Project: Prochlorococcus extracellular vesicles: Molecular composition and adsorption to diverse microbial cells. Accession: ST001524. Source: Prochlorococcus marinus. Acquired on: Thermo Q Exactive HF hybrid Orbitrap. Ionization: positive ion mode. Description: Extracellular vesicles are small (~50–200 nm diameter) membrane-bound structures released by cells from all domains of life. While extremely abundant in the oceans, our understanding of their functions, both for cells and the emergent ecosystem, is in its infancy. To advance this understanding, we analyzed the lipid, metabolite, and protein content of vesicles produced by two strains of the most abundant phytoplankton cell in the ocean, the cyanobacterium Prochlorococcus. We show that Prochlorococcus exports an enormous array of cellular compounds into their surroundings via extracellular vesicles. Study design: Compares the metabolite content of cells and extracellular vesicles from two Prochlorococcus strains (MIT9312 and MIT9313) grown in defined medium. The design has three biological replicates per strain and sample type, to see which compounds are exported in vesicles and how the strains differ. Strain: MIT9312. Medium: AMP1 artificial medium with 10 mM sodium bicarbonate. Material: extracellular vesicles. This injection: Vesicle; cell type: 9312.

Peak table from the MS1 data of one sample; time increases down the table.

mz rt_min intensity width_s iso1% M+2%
492.324 2.44 4.4e4 8 - -
126.092 2.46 2.5e5 7 - -
379.280 2.46 2.4e5 8 30 -
212.164 2.46 1.8e5 13 - -
421.291 2.46 1.7e5 23 - -
163.123 2.46 1.1e5 10 - -
251.173 2.46 8.7e4 17 - -
356.183 2.46 6.0e4 4 - -
152.107 2.46 4.7e4 6 - -
316.175 2.47 4.9e5 8 15 -
229.191 2.47 3.1e5 31 - -
156.138 2.47 2.4e5 12 - -
270.155 2.47 1.7e5 6 - -
245.186 2.47 1.6e5 136 - -
235.118 2.47 1.4e5 6 - -
400.244 2.47 1.3e5 31 - -
275.110 2.47 1.1e5 6 - -
253.128 2.47 8.2e4 5 - -
207.174 2.47 7.0e4 6 - -
259.173 2.47 6.9e4 21 - -
335.158 2.47 6.6e4 141 - -
144.113 2.47 5.3e4 26 - -
352.321 2.47 4.2e4 13 - -
195.149 2.47 4.0e4 8 - -
338.194 2.49 4.7e5 9 19 -
268.014 2.49 4.6e5 314 - -
281.222 2.49 2.1e5 7 - -
377.265 2.49 1.8e5 12 - -
98.097 2.49 9.3e4 11 - -
281.162 2.49 7.0e4 120 - -
209.165 2.49 6.1e4 149 - -
165.128 2.49 5.7e4 5 - -
161.082 2.49 5.1e4 5 - -
169.109 2.49 4.9e4 7 - -
91.051 2.49 4.0e4 27 - -
353.936 2.50 4.4e5 27 - -
280.191 2.50 3.5e5 8 21 -
186.113 2.50 2.0e5 8 - -
355.934 2.50 1.9e5 37 - -
134.063 2.50 1.4e5 6 - -
251.991 2.50 7.8e4 295 - -
184.920 2.50 6.7e4 76 - -
258.134 2.50 6.3e4 6 - -
231.143 2.50 4.9e4 9 - -
140.107 2.52 4.9e5 6 - -
340.197 2.52 1.5e5 11 - -
127.098 2.52 5.6e4 23 - -
202.108 2.54 1.5e5 13 - -
494.043 2.54 7.3e4 10 - -
141.547 2.54 5.9e4 10 - -
354.168 2.54 5.1e4 6 - -
229.141 2.55 1.6e5 8 - -
215.175 2.55 9.0e4 17 - -
419.275 2.55 5.5e4 6 - -
251.201 2.57 4.4e5 7 - -
230.140 2.57 3.0e5 33 - -
407.312 2.57 3.0e5 7 25 -
191.092 2.57 2.5e5 6 - -
327.214 2.57 2.0e5 10 - -
231.084 2.57 1.7e5 5 - -
502.360 2.57 1.7e5 6 - -
186.149 2.57 1.6e5 8 - -
267.207 2.57 1.5e5 7 - -
140.071 2.57 1.4e5 6 - -
233.190 2.57 1.1e5 7 - -
420.307 2.57 1.1e5 6 - -
268.154 2.57 1.1e5 20 - -
269.211 2.57 1.0e5 10 - -
226.128 2.57 9.1e4 5 - -
351.249 2.57 9.0e4 8 - -
305.232 2.57 8.4e4 5 - -
532.360 2.57 7.4e4 4 - -
368.262 2.57 6.1e4 5 - -
158.092 2.57 4.7e4 7 - -
84.058 2.57 4.0e4 18 - -
308.222 2.58 5.4e5 7 20 -
400.210 2.58 4.0e5 6 29 -
465.317 2.58 3.8e5 6 27 -
406.218 2.58 3.6e5 7 17 -
246.206 2.58 3.6e5 9 19 -
216.123 2.58 3.2e5 8 - -
216.159 2.58 3.0e5 8 - -
139.075 2.58 2.6e5 9 - -
595.324 2.58 2.0e5 7 - -
745.483 2.58 1.2e5 4 - -
617.306 2.58 1.1e5 6 - -
223.977 2.58 1.0e5 295 - -
238.105 2.58 9.2e4 7 - -
444.271 2.58 8.0e4 65 - -
433.291 2.58 7.4e4 5 - -
259.115 2.58 6.4e4 23 - -
130.061 2.58 4.3e4 7 - -
177.112 2.62 4.9e5 5 - -
242.079 2.62 4.7e5 5 - -
295.154 2.62 3.9e5 6 - -
239.079 2.62 3.1e5 5 - -
226.084 2.62 2.6e5 5 - -
211.094 2.62 2.4e5 5 - -
244.034 2.62 2.2e5 6 - -
203.008 2.62 1.4e5 4 - -
370.163 2.62 9.3e4 4 - -
258.170 2.63 4.8e5 21 - -
393.259 2.63 4.7e5 7 21 -
446.260 2.63 3.6e5 5 - -
296.185 2.63 3.6e5 7 - -
89.060 2.63 2.3e5 7 - -
261.121 2.63 2.2e5 7 - -
301.126 2.63 2.2e5 6 - -
296.170 2.63 2.1e5 5 - -
174.113 2.63 2.1e5 7 - -
279.144 2.63 1.7e5 4 - -
358.222 2.63 1.7e5 6 - -
204.123 2.63 1.4e5 8 - -
193.134 2.63 1.3e5 145 - -
463.301 2.63 1.2e5 4 - -
175.108 2.63 1.1e5 6 - -
306.181 2.63 1.1e5 7 - -
406.280 2.63 1.1e5 6 - -
180.102 2.63 1.1e5 23 - -
201.160 2.63 9.3e4 7 - -
97.065 2.63 8.9e4 18 - -
240.171 2.63 8.1e4 29 - -
107.071 2.63 7.5e4 9 - -
189.113 2.63 6.3e4 21 - -
105.045 2.63 5.7e4 470 - -
270.170 2.65 5.3e5 4 - -
288.180 2.65 4.1e5 4 - -
183.113 2.65 4.0e5 5 - -
402.212 2.65 4.0e5 3 - -
208.154 2.65 3.8e5 5 - -
158.118 2.65 3.3e5 5 - -
312.178 2.65 3.3e5 9 - -
310.162 2.65 3.2e5 4 - -
128.107 2.65 3.0e5 5 - -
398.215 2.65 3.0e5 6 - -
324.217 2.65 2.9e5 8 - -
254.175 2.65 2.7e5 8 - -
172.097 2.65 2.7e5 6 - -
156.102 2.65 2.6e5 6 - -
358.207 2.65 2.5e5 4 - -
218.139 2.65 2.4e5 5 - -
346.186 2.65 2.3e5 5 - -
260.149 2.65 2.3e5 5 - -
348.238 2.65 2.2e5 4 - -
211.144 2.65 2.2e5 5 - -
152.071 2.65 2.2e5 6 - -
242.138 2.65 2.1e5 5 - -
198.112 2.65 1.9e5 13 - -
174.055 2.65 1.7e5 5 - -
240.122 2.65 1.5e5 7 - -
95.086 2.65 1.4e5 22 - -
300.192 2.65 1.4e5 9 - -
282.131 2.65 1.3e5 4 - -
285.132 2.65 1.3e5 4 - -
138.091 2.65 1.3e5 7 - -
124.076 2.65 1.2e5 10 - -
302.160 2.65 1.2e5 5 - -
176.128 2.65 1.2e5 6 - -
256.154 2.65 1.0e5 5 - -
435.271 2.65 1.0e5 5 - -
184.133 2.65 1.0e5 5 - -
252.159 2.65 9.9e4 7 - -
142.086 2.65 9.4e4 16 - -
125.096 2.65 9.2e4 30 - -
133.076 2.65 8.8e4 10 - -
121.101 2.65 8.4e4 15 - -
210.112 2.65 8.1e4 11 - -
232.154 2.65 8.0e4 7 - -
245.150 2.65 7.2e4 19 - -
167.118 2.65 7.1e4 52 - -
228.123 2.65 6.8e4 8 - -
257.150 2.65 6.5e4 234 - -
214.108 2.65 6.1e4 15 - -
131.090 2.65 5.5e4 16 - -
113.060 2.65 5.3e4 33 - -
215.089 2.65 5.1e4 5 - -
102.092 2.66 4.5e5 6 - -
170.117 2.66 3.7e5 6 - -
200.128 2.66 3.4e5 5 - -
210.160 2.66 3.1e5 4 - -
187.144 2.66 2.8e5 4 - -
439.302 2.66 2.6e5 4 - -
272.295 2.66 2.5e5 96 - -
371.363 2.66 2.4e5 4 - -
326.157 2.66 2.1e5 3 - -
323.110 2.66 2.0e5 4 - -
314.180 2.66 2.0e5 3 - -
144.102 2.66 2.0e5 43 - -
323.089 2.66 1.6e5 5 - -
284.147 2.66 1.4e5 4 - -
166.086 2.66 1.3e5 5 - -
330.191 2.66 1.2e5 8 - -
147.113 2.66 1.1e5 122 - -
124.112 2.66 9.9e4 10 - -
279.207 2.66 9.9e4 4 - -
154.086 2.66 9.7e4 16 - -
138.055 2.66 9.2e4 6 - -
134.118 2.66 8.4e4 11 - -
210.197 2.66 8.2e4 90 - -
128.071 2.66 7.8e4 350 - -
181.097 2.66 6.5e4 25 - -
152.107 2.66 5.7e4 21 - -
194.129 2.66 5.1e4 19 - -
225.123 2.66 5.1e4 10 - -
94.546 2.66 4.8e4 65 - -
168.113 2.68 3.7e5 9 - -
250.051 2.68 3.1e5 130 - -
262.165 2.68 2.0e5 5 - -
407.374 2.68 1.2e5 7 - -
196.144 2.68 1.1e5 6 - -
565.325 2.68 1.0e5 5 - -
276.144 2.68 7.9e4 6 - -
263.248 2.68 7.5e4 10 - -
390.348 2.68 6.9e4 13 - -
283.166 2.70 5.2e5 7 24 -
180.044 2.70 2.7e5 38 - -
141.051 2.70 1.3e5 30 - -
186.222 2.70 1.2e5 234 - -
97.992 2.70 4.1e4 15 - -
139.018 2.71 4.4e5 33 - -
179.054 2.71 5.5e4 19 - -
122.007 2.71 4.8e4 26 - -
220.119 2.71 4.0e4 10 - -
449.147 2.73 3.0e5 158 - -
124.041 2.73 1.2e5 21 - -
173.128 2.73 6.2e4 12 - -
105.066 2.73 5.5e4 110 - -
145.985 2.73 4.2e4 8 - -
236.128 2.73 3.8e4 55 - -
165.067 2.74 2.7e5 39 - -
253.128 2.74 1.4e5 9 - -
125.038 2.74 1.4e5 27 - -
165.062 2.74 1.3e5 77 - -
164.930 2.74 5.4e4 52 - -
185.092 2.74 4.8e4 32 - -
127.062 2.76 3.3e5 203 - -
270.155 2.76 1.3e5 9 - -
436.152 2.76 5.1e4 98 - -
111.075 2.76 5.0e4 46 - -
84.058 2.76 4.9e4 23 - -
198.124 2.76 4.6e4 42 - -
86.097 2.76 3.9e4 9 - -
140.057 2.76 3.9e4 71 - -
125.090 2.76 3.8e4 6 - -
275.110 2.78 9.6e4 11 - -
95.044 2.78 6.3e4 20 - -
120.091 2.78 4.5e4 6 - -
153.113 2.78 4.1e4 11 - -
207.186 2.78 4.0e4 78 - -
119.082 2.79 3.8e5 10 - -
275.091 2.79 1.1e5 28 - -
142.948 2.79 5.7e4 38 - -
120.102 2.79 4.3e4 11 - -
354.036 2.79 4.2e4 32 - -
192.062 2.81 6.0e4 31 - -
162.103 2.81 5.3e4 203 - -
388.254 2.81 4.3e4 11 - -
160.097 2.81 4.2e4 43 - -
194.104 2.81 4.2e4 55 - -
190.144 2.82 2.9e5 28 - -
181.014 2.82 5.5e4 159 - -
256.059 2.84 4.6e4 33 - -
214.984 2.84 4.1e4 14 - -
183.073 2.86 5.6e4 21 - -
274.057 2.87 5.6e4 27 - -
166.083 2.87 5.0e4 17 - -
163.033 2.87 4.5e4 16 - -
192.124 2.87 3.9e4 17 - -
130.065 2.89 4.3e4 161 - -
165.139 2.95 3.8e4 20 - -
143.120 2.97 1.4e5 307 - -
124.043 2.97 6.0e4 21 - -
365.207 2.97 4.5e4 41 - -
295.154 2.98 5.6e4 15 - -
207.124 2.98 4.9e4 227 - -
136.076 2.98 3.8e4 23 - -
226.211 3.00 8.8e4 180 - -
182.092 3.00 5.7e4 145 - -
91.051 3.00 5.3e4 130 - -
259.255 3.00 5.2e4 43 - -
86.097 3.00 4.1e4 31 - -
131.082 3.02 5.2e4 144 - -
199.119 3.02 4.3e4 40 - -
154.061 3.02 4.1e4 31 - -
154.072 3.02 4.0e4 59 - -
144.081 3.03 6.4e4 54 - -
190.957 3.03 4.6e4 78 - -
324.077 3.03 4.3e4 40 - -
194.128 3.03 4.2e4 11 - -
232.119 3.05 4.3e4 18 - -
506.040 3.06 4.8e4 44 - -
150.128 3.06 4.6e4 35 - -
530.143 3.06 4.6e4 41 - -
216.086 3.06 4.1e4 15 - -
197.103 3.06 4.0e4 33 - -
432.280 3.08 3.8e4 32 - -
231.116 3.11 7.4e4 33 - -
184.170 3.13 3.8e4 31 - -
142.119 3.14 1.7e5 16 - -
172.153 3.14 6.3e4 52 - -
107.061 3.14 4.1e4 71 - -
188.958 3.16 4.6e4 78 - -
209.201 3.16 4.3e4 29 - -
192.088 3.17 3.8e4 22 - -
115.051 3.19 4.1e4 63 - -
106.066 3.21 3.9e4 43 - -
138.092 3.22 1.6e5 26 - -
97.040 3.22 7.3e4 98 - -
140.682 3.22 6.3e4 30 - -
141.547 3.22 5.8e4 47 - -
406.203 3.22 4.8e4 64 - -
182.190 3.22 4.1e4 48 - -
167.079 3.24 5.8e4 145 - -
209.158 3.24 4.9e4 38 - -
220.119 3.24 4.5e4 32 - -
200.164 3.24 4.0e4 10 - -
153.113 3.24 3.8e4 35 - -
680.480 3.25 4.7e4 21 - -
196.108 3.25 4.3e4 64 - -
218.103 3.27 4.6e4 41 - -
232.119 3.27 4.3e4 8 - -
96.922 3.27 4.0e4 15 - -
310.926 3.29 6.2e4 236 - -
803.558 3.30 3.9e4 11 - -
304.285 3.30 3.8e4 45 - -
270.170 3.32 3.9e4 15 - -
494.042 3.33 4.3e4 128 - -
319.055 3.35 1.6e5 159 - -
404.032 3.35 5.2e4 39 - -
476.306 3.35 4.2e4 20 - -
388.254 3.37 5.2e4 274 - -
124.042 3.38 5.6e4 18 - -
123.941 3.40 3.8e4 9 - -
200.128 3.42 4.6e4 31 - -
206.139 3.42 4.4e4 25 - -
194.128 3.43 4.0e4 41 - -
84.081 3.45 4.5e4 78 - -
112.076 3.46 2.0e5 24 - -
139.076 3.46 6.0e4 33 - -
724.506 3.46 4.3e4 40 - -
209.201 3.48 4.0e4 12 - -
148.097 3.53 3.1e5 312 - -
235.119 3.55 1.3e5 26 - -
342.017 3.55 4.4e4 6 - -
139.988 3.55 3.9e4 34 - -
340.020 3.56 6.6e4 13 - -
124.041 3.56 5.1e4 9 - -
314.180 3.56 4.2e4 13 - -
141.202 3.56 3.9e4 5 - -
334.223 3.61 1.8e5 34 - -
298.201 3.61 5.6e4 33 - -
306.030 3.63 8.3e4 291 - -
476.264 3.63 3.8e4 11 - -
356.204 3.66 7.8e4 26 - -
158.118 3.67 2.7e5 26 - -
124.041 3.69 5.2e4 22 - -
139.050 3.72 4.8e5 32 9 -
335.226 3.74 4.3e4 18 - -
93.045 3.75 6.9e4 30 - -
165.102 3.77 4.3e4 50 - -
375.049 3.77 4.1e4 53 - -
289.148 3.77 4.1e4 10 - -
371.363 3.79 6.6e4 53 - -
264.159 3.79 4.1e4 48 - -
120.091 3.79 3.9e4 76 - -
272.970 3.80 2.8e5 303 - -
316.212 3.82 8.5e4 29 - -
262.165 3.82 5.0e4 27 - -
137.107 3.82 4.0e4 71 - -
285.029 3.83 7.9e4 288 - -
288.144 3.85 2.5e5 21 - -
266.007 3.85 6.3e4 152 - -
94.546 3.87 4.4e4 51 - -
123.941 3.87 3.8e4 29 - -
150.113 3.88 3.4e5 14 - -
162.112 3.88 1.2e5 29 - -
86.097 3.88 3.9e4 18 - -
185.115 3.90 5.1e4 18 - -
143.154 3.91 1.4e5 99 - -
275.110 3.91 7.2e4 23 - -
178.098 3.91 4.5e4 104 - -
168.088 3.91 4.1e4 46 - -
202.975 3.91 4.1e4 8 - -
159.113 3.91 3.9e4 49 - -
194.104 3.91 3.9e4 28 - -
279.019 3.91 3.8e4 29 - -
124.042 3.93 5.6e4 11 - -
537.166 3.93 4.6e4 83 - -
209.201 3.93 4.3e4 52 - -
220.925 3.93 4.3e4 67 - -
101.116 3.93 4.1e4 107 - -
247.180 3.93 4.1e4 34 - -
680.480 3.93 4.0e4 41 - -
253.128 3.95 1.1e5 17 - -
270.155 3.95 9.9e4 16 - -
378.249 3.98 1.5e5 42 - -
120.056 3.98 5.9e4 29 - -
463.163 3.99 5.8e4 102 - -
406.203 3.99 4.5e4 172 - -
156.113 3.99 4.2e4 22 - -
